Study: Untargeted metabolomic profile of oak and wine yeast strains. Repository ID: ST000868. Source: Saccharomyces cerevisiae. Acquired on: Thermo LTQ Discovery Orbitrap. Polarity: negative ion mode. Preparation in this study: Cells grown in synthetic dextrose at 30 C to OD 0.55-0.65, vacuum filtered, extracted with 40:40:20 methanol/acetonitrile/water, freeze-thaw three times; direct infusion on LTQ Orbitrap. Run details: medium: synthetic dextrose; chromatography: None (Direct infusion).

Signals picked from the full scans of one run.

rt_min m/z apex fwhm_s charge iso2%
0.30 699.690 3.8e4 4 - -
0.30 162.049 3.7e4 11 - -
0.30 164.047 1.0e5 8 - -
0.30 195.729 6.8e4 12 - -
0.31 326.577 2.3e5 4 - -
0.31 163.896 6.1e4 8 - -
0.31 72.841 4.5e4 5 - -
0.31 72.844 4.3e4 13 - -
0.31 99.009 3.7e4 4 - -
0.31 232.929 3.6e4 7 - -
0.31 72.826 3.3e4 5 - -
0.32 655.893 3.6e5 7 - -
0.32 655.547 2.4e5 3 - -
0.32 326.572 1.9e5 3 - -
0.32 159.007 1.6e5 10 - -
0.32 157.064 1.6e5 6 - -
0.32 115.017 1.4e5 6 - -
0.32 198.905 1.2e5 12 - -
0.32 163.940 9.7e4 6 - -
0.32 163.981 9.4e4 3 - -
0.32 163.860 6.9e4 3 - -
0.32 131.083 6.7e4 16 - -
0.32 72.861 5.6e4 12 - -
0.32 196.962 5.2e4 13 - -
0.32 163.874 4.5e4 7 - -
0.32 173.105 4.4e4 10 - -
0.32 183.018 4.2e4 11 - -
0.32 141.090 3.8e4 6 - -
0.32 163.867 3.7e4 4 - -
0.32 72.828 3.4e4 7 - -
0.32 72.809 1.8e4 3 - -
0.33 655.847 4.0e5 7 - -
0.33 655.724 3.2e5 8 - -
0.33 72.881 6.9e4 7 - -
0.33 163.913 6.5e4 12 - -
0.33 272.828 5.4e4 11 - -
0.33 190.883 3.4e4 6 - -
0.33 81.643 2.7e4 4 - -
0.33 170.970 2.3e4 4 - -
0.34 655.474 1.3e5 3 - -
0.34 163.952 8.3e4 8 - -
0.34 72.856 6.2e4 19 - -
0.35 163.992 8.3e4 5 - -
0.35 72.838 4.7e4 15 - -
0.35 321.182 3.2e4 4 - -
0.35 256.854 2.7e4 4 - -
0.35 656.271 2.8e5 3 - -
0.35 238.859 6.1e4 10 - -
0.35 195.725 5.7e4 3 - -
0.35 272.838 4.9e4 5 - -
0.35 72.869 4.8e4 9 - -
0.35 171.139 2.9e4 3 - -
0.36 655.918 3.1e5 8 - -
0.36 656.068 3.1e5 5 - -
0.36 163.931 8.3e4 3 - -
0.37 656.097 3.1e5 3 - -
0.37 326.584 2.1e5 12 - -
0.37 160.950 9.6e4 3 - -
0.37 116.960 6.3e4 7 - -
0.37 154.916 4.3e4 12 - -
0.38 236.861 2.5e5 10 - -
0.38 220.887 1.3e5 4 - -
0.38 336.817 8.2e4 8 - -
0.38 655.294 8.0e4 10 - -
0.38 163.922 7.5e4 7 - -
0.38 72.838 5.2e4 5 - -
0.38 131.083 3.4e4 10 - -
0.39 157.124 3.1e4 6 - -
0.39 655.984 4.3e5 4 - -
0.39 656.177 3.4e5 5 - -
0.39 72.919 5.8e4 3 - -
0.39 72.917 5.1e4 4 - -
0.40 656.392 3.7e5 3 - -
0.40 164.060 7.9e4 3 - -
0.40 164.090 7.0e4 4 - -
0.40 164.057 6.6e4 6 - -
0.40 679.505 6.5e4 3 - -
0.40 164.051 6.3e4 4 - -
0.40 164.109 5.3e4 3 - -
0.40 164.084 4.8e4 6 - -
0.40 72.926 4.8e4 3 - -
0.40 786.024 4.7e4 9 - -
0.40 321.173 3.3e4 3 - -
0.40 72.929 2.6e4 3 - -
0.41 656.226 5.0e5 5 - -
0.41 656.289 3.0e5 5 - -
0.41 326.590 2.3e5 7 - -
0.41 656.340 2.2e5 3 - -
0.41 164.026 8.4e4 7 - -
0.41 164.097 7.8e4 4 - -
0.41 164.044 7.1e4 7 - -
0.41 72.914 5.7e4 8 - -
0.41 182.931 3.7e4 14 - -
0.42 656.032 4.6e5 12 - -
0.42 656.084 3.8e5 5 - -
0.42 72.901 5.9e4 5 - -
0.43 655.813 3.7e5 5 - -
0.43 163.957 8.0e4 11 - -
0.43 163.964 7.9e4 2 - -
0.43 173.105 4.5e4 8 - -
0.43 222.106 2.7e4 4 - -
0.43 321.166 2.7e4 2 - -
0.44 655.940 4.7e5 4 - -
0.44 656.014 3.1e5 4 - -
0.44 655.654 2.9e5 3 - -
0.44 59.050 1.7e5 13 - -
0.44 163.947 7.9e4 4 - -
0.44 326.612 5.9e4 2 - -
0.44 327.302 4.1e4 3 - -
0.45 656.328 1.7e5 3 - -
0.45 326.570 1.1e5 6 - -
0.45 72.895 8.7e4 9 - -
0.45 72.884 6.2e4 18 - -
0.45 163.977 6.1e4 5 - -
0.45 656.769 5.1e4 2 - -
0.46 326.594 2.1e5 7 - -
0.46 164.010 9.0e4 7 - -
0.46 115.077 2.9e4 3 - -
0.47 163.931 8.9e4 5 - -
0.47 656.533 8.6e4 6 - -
0.47 655.229 5.3e4 3 - -
0.47 699.664 4.6e4 4 - -
0.47 125.025 4.1e4 5 - -
0.47 326.555 3.2e4 9 - -
0.47 655.711 3.8e5 6 - -
0.47 655.258 1.2e5 3 - -
0.47 163.896 7.7e4 2 - -
0.47 195.726 6.4e4 18 - -
0.47 72.837 5.5e4 4 - -
0.47 72.822 4.8e4 4 - -
0.47 72.842 4.7e4 4 - -
0.47 163.866 4.6e4 2 - -
0.47 485.878 4.6e4 6 - -
0.48 326.576 1.9e5 2 - -
0.48 163.884 8.4e4 2 - -
0.48 163.890 6.6e4 5 - -
0.48 163.901 5.8e4 6 - -
0.48 72.831 4.4e4 3 - -
0.48 72.856 3.9e4 8 - -
0.51 656.119 3.2e5 5 - -
0.51 656.276 3.6e5 4 - -
0.51 164.078 8.1e4 6 - -
0.51 164.074 7.9e4 4 - -
0.51 72.912 5.7e4 12 - -
0.51 72.916 5.6e4 7 - -
0.51 656.815 5.2e4 5 - -
0.51 72.922 4.9e4 9 - -
0.52 656.467 9.6e4 4 - -
0.52 164.065 7.3e4 4 - -
0.52 72.921 5.5e4 15 - -
0.53 656.140 3.1e5 5 - -
0.53 164.112 3.4e4 5 - -
0.54 72.857 6.6e4 4 - -
0.55 103.040 6.8e5 25 - -
0.55 655.790 3.3e5 6 - -
0.55 655.765 2.5e5 5 - -
0.55 655.442 1.3e5 4 - -
0.55 163.911 6.3e4 7 - -
0.55 293.179 6.0e4 15 - -
0.55 72.849 4.8e4 6 - -
0.55 87.009 3.3e4 6 - -
0.55 164.019 8.8e4 9 - -
0.55 72.914 7.6e4 4 - -
0.55 72.930 6.1e4 7 - -
0.55 164.101 5.0e4 12 - -
0.55 195.734 5.0e4 3 - -
0.55 72.935 4.3e4 6 - -
0.55 72.937 4.3e4 4 - -
0.55 72.934 3.6e4 8 - -
0.56 655.741 3.2e5 4 1 -
0.56 655.675 2.4e5 4 3 -
0.56 655.608 2.2e5 5 3 -
0.56 163.961 7.7e4 6 - -
0.56 72.846 3.9e4 6 - -
0.56 72.836 3.8e4 3 - -
0.57 655.924 2.6e5 5 - -
0.57 81.645 3.1e4 9 - -
0.57 72.939 3.0e4 10 - -
0.58 656.337 2.5e5 4 - -
0.58 163.963 7.9e4 2 - -
0.58 656.691 5.5e4 3 - -
0.58 72.927 5.0e4 12 - -
0.58 699.704 3.8e4 3 - -
0.58 157.123 3.2e4 12 - -
0.59 326.601 1.6e5 5 - -
0.59 164.006 7.8e4 5 - -
0.59 656.424 1.5e5 3 - -
0.60 655.967 3.9e5 5 - -
0.60 164.050 1.1e5 5 - -
0.60 164.054 7.5e4 4 - -
0.60 164.089 6.7e4 9 - -
0.60 72.911 5.8e4 6 - -
0.60 72.918 5.8e4 16 - -
0.60 72.904 5.6e4 6 - -
0.60 72.925 5.0e4 3 - -
0.60 72.932 4.0e4 5 - -
0.61 656.537 6.3e4 4 - -
0.61 72.852 3.9e4 9 - -
0.62 655.600 3.9e5 1 - -
0.62 655.319 1.5e5 6 - -
0.62 326.570 1.3e5 3 - -
0.62 72.844 9.1e4 3 - -
0.62 163.903 7.7e4 5 - -
0.62 163.863 5.5e4 6 - -
0.62 72.830 3.1e4 6 - -
0.62 321.145 2.8e4 4 - -
0.63 655.693 2.8e5 3 - -
0.63 72.845 4.2e4 6 - -
0.63 81.649 2.4e4 6 - -
0.63 655.862 4.2e5 7 - -
0.63 655.980 2.3e5 3 3 -
0.63 163.956 8.7e4 7 - -
0.63 163.921 7.6e4 11 - -
0.63 163.945 6.5e4 5 - -
0.63 395.246 3.5e4 4 - -
0.64 656.282 2.2e5 3 - -
0.64 164.039 1.1e5 8 - -
0.64 164.033 9.0e4 5 - -
0.64 656.606 5.5e4 5 - -
0.64 87.335 3.3e4 15 - -
0.65 655.893 4.2e5 3 - -
0.65 163.983 1.0e5 10 - -
0.65 308.198 3.7e4 5 - -
0.65 655.243 3.5e4 4 - -
0.65 72.827 2.6e4 6 - -
0.66 656.132 2.4e5 5 - -
0.66 164.027 8.5e4 6 - -
0.66 485.896 5.2e4 4 - -
0.66 157.064 4.3e4 2 - -
0.67 655.662 4.7e5 2 - -
0.67 655.467 2.4e5 6 - -
0.67 655.438 1.9e5 4 - -
0.67 163.917 1.0e5 4 - -
0.67 163.934 7.8e4 6 - -
0.67 163.878 7.0e4 3 - -
0.67 163.867 5.7e4 4 - -
0.67 163.858 4.8e4 4 - -
0.67 72.840 3.9e4 4 - -
0.67 655.107 3.4e4 4 - -
0.67 91.040 2.6e4 4 - -
0.68 163.960 1.1e5 3 - -
0.68 679.424 6.2e4 4 - -
0.68 72.857 5.0e4 5 - -
0.68 419.442 3.8e4 3 - -
0.68 655.729 4.9e5 4 - -
0.68 163.986 8.7e4 2 - -
0.68 163.908 8.0e4 3 - -
0.68 163.912 7.8e4 6 - -
0.69 655.681 3.8e5 2 - -
0.69 163.898 7.5e4 5 - -
0.69 163.889 4.7e4 4 - -
0.69 163.872 4.3e4 3 - -
0.70 655.999 2.5e5 3 - -
